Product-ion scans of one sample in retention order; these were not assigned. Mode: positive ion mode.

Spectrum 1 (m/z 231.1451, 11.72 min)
strong (>30%): 84.0804 231.1436
medium (5-30%): 67.0545 86.0960 109.0767 126.1024 127.0860 130.0867 144.1127 214.1196

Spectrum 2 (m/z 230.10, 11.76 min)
strong (>30%): 70.0650 71.0686 188.1029
medium (5-30%): 112.0499 133.0684 213.0985
weak (<5%): 84.0554 84.0803

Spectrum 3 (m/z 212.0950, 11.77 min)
strong (>30%): 212.0959
medium (5-30%): 58.0652 72.0807 90.0915 123.0109
weak (<5%): 53.0023 59.0496 70.0650 88.0755 168.0683

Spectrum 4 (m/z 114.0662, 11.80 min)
strong (>30%): 114.0658
medium (5-30%): 86.0711
weak (<5%): 72.0439 86.0597 104.0823

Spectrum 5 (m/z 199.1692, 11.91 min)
strong (>30%): 69.0701 111.1165
medium (5-30%): 53.0023 55.0544

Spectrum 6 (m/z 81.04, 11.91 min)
strong (>30%): 54.0340
medium (5-30%): 53.9977

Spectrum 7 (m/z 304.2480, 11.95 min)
strong (>30%): 69.0701 111.1165
medium (5-30%): 53.0024 55.0545 199.1688

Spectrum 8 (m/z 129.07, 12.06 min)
strong (>30%): 83.0602
medium (5-30%): 56.0500

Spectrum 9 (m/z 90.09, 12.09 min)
strong (>30%): 72.0806 90.0913
medium (5-30%): 70.0651

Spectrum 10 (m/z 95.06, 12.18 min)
strong (>30%): 53.9978 54.0343 95.0602
medium (5-30%): 68.0497

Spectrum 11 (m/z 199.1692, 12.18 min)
strong (>30%): 69.0700 111.1165
medium (5-30%): 53.0023 55.0544

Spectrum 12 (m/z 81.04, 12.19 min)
strong (>30%): 53.9979 54.0344

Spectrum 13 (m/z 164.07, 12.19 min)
strong (>30%): 100.0242 118.0350
medium (5-30%): 82.0138 123.0406

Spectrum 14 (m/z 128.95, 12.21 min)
strong (>30%): 83.0600
medium (5-30%): 56.0499

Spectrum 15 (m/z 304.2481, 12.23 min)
strong (>30%): 69.0700 111.1164
medium (5-30%): 55.0547 199.1684
weak (<5%): 53.0023

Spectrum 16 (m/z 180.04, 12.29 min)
strong (>30%): 56.9652
medium (5-30%): 97.9911 105.0335 116.0023

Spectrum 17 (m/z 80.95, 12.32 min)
strong (>30%): 53.9977 54.0343
medium (5-30%): 80.9479

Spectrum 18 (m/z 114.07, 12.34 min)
strong (>30%): 86.0604 86.0711
medium (5-30%): 72.0445 104.0813

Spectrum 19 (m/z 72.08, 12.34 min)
strong (>30%): 72.0811
medium (5-30%): 55.0544 57.0574
weak (<5%): 55.3758 56.0498 59.2500 63.6153

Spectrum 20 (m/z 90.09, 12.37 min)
strong (>30%): 72.0805 90.0913
medium (5-30%): 70.0651

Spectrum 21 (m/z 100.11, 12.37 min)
strong (>30%): 55.0543 100.1125
medium (5-30%): 51.9049 83.0851

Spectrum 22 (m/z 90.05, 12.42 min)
strong (>30%): 72.0806
medium (5-30%): 70.0650

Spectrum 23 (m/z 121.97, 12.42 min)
strong (>30%): 80.9479
medium (5-30%): 95.0601

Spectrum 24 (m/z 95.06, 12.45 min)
strong (>30%): 53.9978 54.0343 95.0601
medium (5-30%): 68.0497

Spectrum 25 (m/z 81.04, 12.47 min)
strong (>30%): 53.9977 54.0344
weak (<5%): 63.9919 65.8827 78.0960

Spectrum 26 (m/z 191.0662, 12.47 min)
strong (>30%): 70.0289 74.0234 76.0394 145.0611 146.0599
medium (5-30%): 88.0394 99.0560 117.8722 128.9544 191.0668

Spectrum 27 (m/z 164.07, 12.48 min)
strong (>30%): 100.0242 118.0349
medium (5-30%): 62.9820 123.0407 141.0514

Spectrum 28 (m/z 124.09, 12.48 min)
strong (>30%): 82.9446 124.0867
medium (5-30%): 80.0499 83.0608
weak (<5%): 56.0494

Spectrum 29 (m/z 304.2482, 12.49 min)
strong (>30%): 69.0701 111.1166
medium (5-30%): 53.0025 55.0545 199.1687

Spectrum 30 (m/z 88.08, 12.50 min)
strong (>30%): 70.0650
weak (<5%): 60.0810

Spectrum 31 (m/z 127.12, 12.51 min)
strong (>30%): 84.0811
medium (5-30%): 58.0656 127.1225

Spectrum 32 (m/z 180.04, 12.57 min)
strong (>30%): 56.9652
medium (5-30%): 97.9910 105.0336 116.0022

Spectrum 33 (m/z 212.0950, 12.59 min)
strong (>30%): 212.0959
medium (5-30%): 58.0653 72.0806 90.0915 123.0111
weak (<5%): 53.0023 59.0496 88.0755 141.0211 168.0683

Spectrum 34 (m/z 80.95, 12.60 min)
strong (>30%): 54.0344
medium (5-30%): 53.9977 80.9479

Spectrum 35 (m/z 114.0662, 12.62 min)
strong (>30%): 114.0658
medium (5-30%): 86.0597 86.0710
weak (<5%): 67.9933 104.0813

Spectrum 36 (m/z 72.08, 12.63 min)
strong (>30%): 72.0811
medium (5-30%): 55.0547 57.0574
weak (<5%): 61.1050

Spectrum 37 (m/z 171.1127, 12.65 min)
strong (>30%): 125.1077 171.1133
medium (5-30%): 55.0547 57.0574 72.0446 84.0810 89.0709 108.0805

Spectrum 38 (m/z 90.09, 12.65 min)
strong (>30%): 72.0806 90.0913
medium (5-30%): 70.0651

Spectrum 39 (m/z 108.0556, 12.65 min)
strong (>30%): 81.0448 108.0557
weak (<5%): 82.0153

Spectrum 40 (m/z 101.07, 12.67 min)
strong (>30%): 59.0607
medium (5-30%): 60.0443

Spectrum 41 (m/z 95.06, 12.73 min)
strong (>30%): 53.9978 54.0343 95.0600
medium (5-30%): 68.0497

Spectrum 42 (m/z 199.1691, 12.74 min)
strong (>30%): 69.0700 111.1164
medium (5-30%): 53.0027 55.0544

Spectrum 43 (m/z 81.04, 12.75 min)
strong (>30%): 54.0343
medium (5-30%): 53.9977

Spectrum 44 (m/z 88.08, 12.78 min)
strong (>30%): 70.0650

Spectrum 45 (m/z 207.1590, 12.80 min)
strong (>30%): 57.0701 89.0596
medium (5-30%): 55.0547 83.0607 101.0965 124.0868 133.0859 151.0977 165.1151
weak (<5%): 145.1223

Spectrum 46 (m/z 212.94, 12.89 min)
strong (>30%): 128.9531
medium (5-30%): 58.0657 62.9820 123.0109
weak (<5%): 73.0840 124.0148

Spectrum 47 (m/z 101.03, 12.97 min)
strong (>30%): 59.0607
medium (5-30%): 55.0293 60.0443

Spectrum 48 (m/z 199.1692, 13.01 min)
strong (>30%): 69.0700 111.1164
medium (5-30%): 53.0027 55.0548

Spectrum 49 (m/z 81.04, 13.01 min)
strong (>30%): 54.0343
medium (5-30%): 53.9979

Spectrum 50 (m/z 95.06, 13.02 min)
strong (>30%): 53.9978 54.0343 95.0602
medium (5-30%): 68.0497

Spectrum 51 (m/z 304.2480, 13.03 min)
strong (>30%): 69.0701 111.1165
medium (5-30%): 53.0025 55.0544 199.1687

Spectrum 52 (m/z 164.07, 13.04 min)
strong (>30%): 100.0243 118.0350
medium (5-30%): 123.0406 141.0512
weak (<5%): 146.0804

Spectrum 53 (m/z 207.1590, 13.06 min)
strong (>30%): 89.0596
medium (5-30%): 55.0547 57.0701 83.0851 101.0955 107.0699 124.0868 133.0859 151.0977

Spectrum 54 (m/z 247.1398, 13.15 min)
strong (>30%): 70.0650 247.1412
medium (5-30%): 116.0711 124.0867
weak (<5%): 133.0975 229.1302

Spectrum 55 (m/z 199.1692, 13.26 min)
strong (>30%): 69.0700 111.1163
medium (5-30%): 53.0027 55.0547

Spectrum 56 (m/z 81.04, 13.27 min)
strong (>30%): 54.0344
medium (5-30%): 53.9977

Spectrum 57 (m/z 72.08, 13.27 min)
strong (>30%): 72.0811
medium (5-30%): 55.0548 57.0575
weak (<5%): 53.5961 65.8928 66.9717

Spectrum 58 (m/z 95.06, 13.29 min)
strong (>30%): 53.9978 54.0343 95.0602
medium (5-30%): 68.0497

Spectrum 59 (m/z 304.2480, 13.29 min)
strong (>30%): 69.0701 111.1165
medium (5-30%): 53.0024 55.0544 199.1684

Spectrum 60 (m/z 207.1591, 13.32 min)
strong (>30%): 57.0703 89.0592 133.0859
medium (5-30%): 55.0547 73.0650 101.0964 119.8708 124.0867 151.0959 165.1131

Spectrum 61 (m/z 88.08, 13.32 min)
strong (>30%): 70.0650
weak (<5%): 60.0810

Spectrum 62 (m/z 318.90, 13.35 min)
strong (>30%): 128.9529 267.1710
medium (5-30%): 121.9655 199.1685 212.0954 234.9186 268.1719 274.9109 283.1640
weak (<5%): 207.1590

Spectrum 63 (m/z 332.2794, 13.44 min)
strong (>30%): 267.1707
medium (5-30%): 121.9664 128.9527 199.1685 207.1590 212.0956 234.9174 268.1718 274.9108 283.1638

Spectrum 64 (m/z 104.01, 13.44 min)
strong (>30%): 58.0656 62.9820
medium (5-30%): 62.0601

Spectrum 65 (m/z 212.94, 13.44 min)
strong (>30%): 128.9529
medium (5-30%): 58.0655 62.9819 73.0839 123.0108 124.0133
weak (<5%): 72.0804

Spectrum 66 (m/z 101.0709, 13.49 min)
strong (>30%): 59.0606
medium (5-30%): 60.0448 101.0704

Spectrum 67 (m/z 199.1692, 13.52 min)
strong (>30%): 69.0701 111.1164
medium (5-30%): 53.0025 55.0544

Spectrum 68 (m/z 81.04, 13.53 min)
strong (>30%): 53.9977 54.0343

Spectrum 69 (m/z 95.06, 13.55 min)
strong (>30%): 53.9978 54.0340 95.0603
medium (5-30%): 68.0497

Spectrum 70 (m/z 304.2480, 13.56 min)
strong (>30%): 69.0701 111.1165
medium (5-30%): 53.0024 55.0545 199.1681

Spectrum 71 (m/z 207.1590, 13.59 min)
strong (>30%): 89.0596
medium (5-30%): 55.0547 57.0701 83.0851 101.0965 130.0868 133.0859 151.0959 165.1131
weak (<5%): 143.9407

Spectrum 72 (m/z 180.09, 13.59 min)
strong (>30%): 56.9653
medium (5-30%): 97.9912 105.0337 116.0024

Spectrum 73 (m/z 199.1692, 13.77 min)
strong (>30%): 69.0701 111.1166
medium (5-30%): 53.0023 55.0545

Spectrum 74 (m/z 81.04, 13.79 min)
strong (>30%): 54.0343
medium (5-30%): 53.9977
weak (<5%): 64.9309

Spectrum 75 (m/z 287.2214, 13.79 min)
strong (>30%): 69.0700 111.1165
medium (5-30%): 53.0023 55.0543

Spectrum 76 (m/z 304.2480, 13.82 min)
strong (>30%): 69.0701 111.1164
medium (5-30%): 53.0025 55.0544 199.1687

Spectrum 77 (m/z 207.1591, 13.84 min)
strong (>30%): 89.0596
medium (5-30%): 55.0547 57.0700 101.0964 107.0699 124.0867 133.0859 151.0959 165.1131
weak (<5%): 145.1223

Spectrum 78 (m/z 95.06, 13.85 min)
strong (>30%): 53.9977 54.0343 95.0601
medium (5-30%): 68.0497

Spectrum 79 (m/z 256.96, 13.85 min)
strong (>30%): 62.9820 212.0956
medium (5-30%): 58.0655 123.0108 194.9630 256.9604
weak (<5%): 72.0805 90.0913 100.9587

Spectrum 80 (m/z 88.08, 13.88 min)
strong (>30%): 70.0650

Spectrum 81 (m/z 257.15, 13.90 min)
strong (>30%): 62.9820 212.0955
medium (5-30%): 58.0655 100.9587 123.0108 194.9630
weak (<5%): 90.0913 168.0701

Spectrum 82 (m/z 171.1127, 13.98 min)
strong (>30%): 125.1077 171.1132
medium (5-30%): 55.0543 57.0574 72.0446 84.0810 89.0707 100.0752 108.0805

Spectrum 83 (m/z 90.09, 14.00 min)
strong (>30%): 72.0811 90.0913
medium (5-30%): 70.0651
weak (<5%): 73.0840

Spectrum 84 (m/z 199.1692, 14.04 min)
strong (>30%): 69.0700 111.1164
medium (5-30%): 53.0024 55.0544

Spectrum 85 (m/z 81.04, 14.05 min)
strong (>30%): 53.9978 54.0343

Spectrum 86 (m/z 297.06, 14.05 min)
strong (>30%): 117.0401 128.9528 184.0470
medium (5-30%): 100.0242 119.0190 135.0500 140.0556 161.0309 189.0242 212.0404

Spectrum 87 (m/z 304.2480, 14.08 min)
strong (>30%): 69.0701 111.1165
medium (5-30%): 53.0024 55.0544 199.1688

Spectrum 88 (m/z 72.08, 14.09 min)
strong (>30%): 72.0811
medium (5-30%): 55.0544 57.0574
weak (<5%): 54.3236

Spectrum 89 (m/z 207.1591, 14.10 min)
strong (>30%): 57.0701 89.0596
medium (5-30%): 55.0543 83.0859 101.0965 107.0699 124.0868 133.0859 151.0960 165.1131

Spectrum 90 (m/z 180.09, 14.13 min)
strong (>30%): 56.9652
medium (5-30%): 97.9912 116.0023
weak (<5%): 105.0332 162.0767

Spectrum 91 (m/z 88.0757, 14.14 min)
strong (>30%): 70.0651 88.0754

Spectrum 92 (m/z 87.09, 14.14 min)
strong (>30%): 70.0650
medium (5-30%): 53.0389 58.0655 87.0920

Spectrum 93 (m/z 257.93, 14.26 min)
strong (>30%): 142.9384 212.0963 213.0982
medium (5-30%): 90.0913 123.0095 252.8046
weak (<5%): 107.9868 118.1542

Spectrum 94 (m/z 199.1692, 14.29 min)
strong (>30%): 69.0700 111.1164
medium (5-30%): 53.0025 55.0544

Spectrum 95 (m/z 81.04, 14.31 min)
strong (>30%): 53.9977 54.0344

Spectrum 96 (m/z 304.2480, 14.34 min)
strong (>30%): 69.0700 111.1164
medium (5-30%): 55.0544 199.1685
weak (<5%): 53.0024

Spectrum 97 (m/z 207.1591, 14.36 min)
strong (>30%): 89.0596
medium (5-30%): 55.0543 57.0701 83.0607 101.0964 124.0868 133.0859 151.0959 165.1131
weak (<5%): 53.0027

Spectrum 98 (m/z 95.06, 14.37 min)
strong (>30%): 53.9978 54.0342 95.0601
medium (5-30%): 68.0491

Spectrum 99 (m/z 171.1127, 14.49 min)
strong (>30%): 125.1077 171.1134
medium (5-30%): 55.0543 57.0575 72.0447 84.0809 89.0708 108.0805

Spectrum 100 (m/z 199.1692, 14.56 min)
strong (>30%): 69.0701 111.1165
medium (5-30%): 53.0024 55.0544

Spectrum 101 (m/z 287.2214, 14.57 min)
strong (>30%): 69.0701 111.1165
medium (5-30%): 53.0027 55.0547 83.0851

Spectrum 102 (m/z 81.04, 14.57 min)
strong (>30%): 53.9977 54.0343

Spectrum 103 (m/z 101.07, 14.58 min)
strong (>30%): 58.0653 59.0607
medium (5-30%): 60.0443 99.0915
weak (<5%): 101.0714

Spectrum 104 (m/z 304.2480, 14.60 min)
strong (>30%): 69.0701 111.1165
medium (5-30%): 53.0024 55.0544 199.1685 212.0959 267.1709

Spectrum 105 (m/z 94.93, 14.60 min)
strong (>30%): 53.9978 54.0342 94.9292
medium (5-30%): 68.0497
weak (<5%): 56.0251

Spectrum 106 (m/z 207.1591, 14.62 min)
strong (>30%): 57.0702 89.0597
medium (5-30%): 55.0543 73.0650 101.0965 107.0699 133.0859 151.0960

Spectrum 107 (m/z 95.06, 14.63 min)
strong (>30%): 53.9978 54.0344 95.0602
medium (5-30%): 68.0497

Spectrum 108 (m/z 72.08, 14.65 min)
strong (>30%): 72.0805
medium (5-30%): 55.0544 57.0575
weak (<5%): 52.4295 55.2969 56.0498 61.4430 64.2749

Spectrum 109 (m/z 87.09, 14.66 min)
strong (>30%): 70.0651
medium (5-30%): 53.0389 87.0912

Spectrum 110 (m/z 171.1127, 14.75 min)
strong (>30%): 125.1075 171.1131
medium (5-30%): 55.0543 57.0574 72.0445 84.0810 89.0708 108.0805

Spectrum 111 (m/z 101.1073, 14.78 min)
strong (>30%): 58.0656 101.1071
medium (5-30%): 59.0607 99.0916
weak (<5%): 60.0443 70.0650

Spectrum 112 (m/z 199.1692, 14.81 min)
strong (>30%): 69.0700 111.1164
medium (5-30%): 53.0027 55.0544
weak (<5%): 83.0859

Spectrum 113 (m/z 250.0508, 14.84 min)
strong (>30%): 58.9952 112.0215 140.0164 186.0208 204.0337 250.0529
medium (5-30%): 82.0287 93.9311 158.0269 160.9670

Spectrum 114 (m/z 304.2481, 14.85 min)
strong (>30%): 69.0701 111.1165
medium (5-30%): 53.0024 55.0545 199.1687

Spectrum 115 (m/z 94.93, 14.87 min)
strong (>30%): 53.9978 54.0343 94.9294
medium (5-30%): 68.0497

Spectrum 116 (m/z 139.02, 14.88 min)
strong (>30%): 56.9652
medium (5-30%): 94.9294

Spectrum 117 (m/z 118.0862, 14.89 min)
strong (>30%): 82.0653 100.0755 118.0860
medium (5-30%): 55.0547 56.0498 58.0651 72.0810 80.0498 100.1115

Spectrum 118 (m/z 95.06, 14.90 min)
strong (>30%): 53.9978 54.0341 95.0602
medium (5-30%): 68.0497

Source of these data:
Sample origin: Homo sapiens
Mass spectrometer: Q Exactive
Run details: smoking: ExSmoker; clinical group: resistant hypertension patients; material: urine; method: pHILIC, Q Exactive, positive mode MS/MS; extract: chloroform/methanol/water (1:3:1)
Dataset: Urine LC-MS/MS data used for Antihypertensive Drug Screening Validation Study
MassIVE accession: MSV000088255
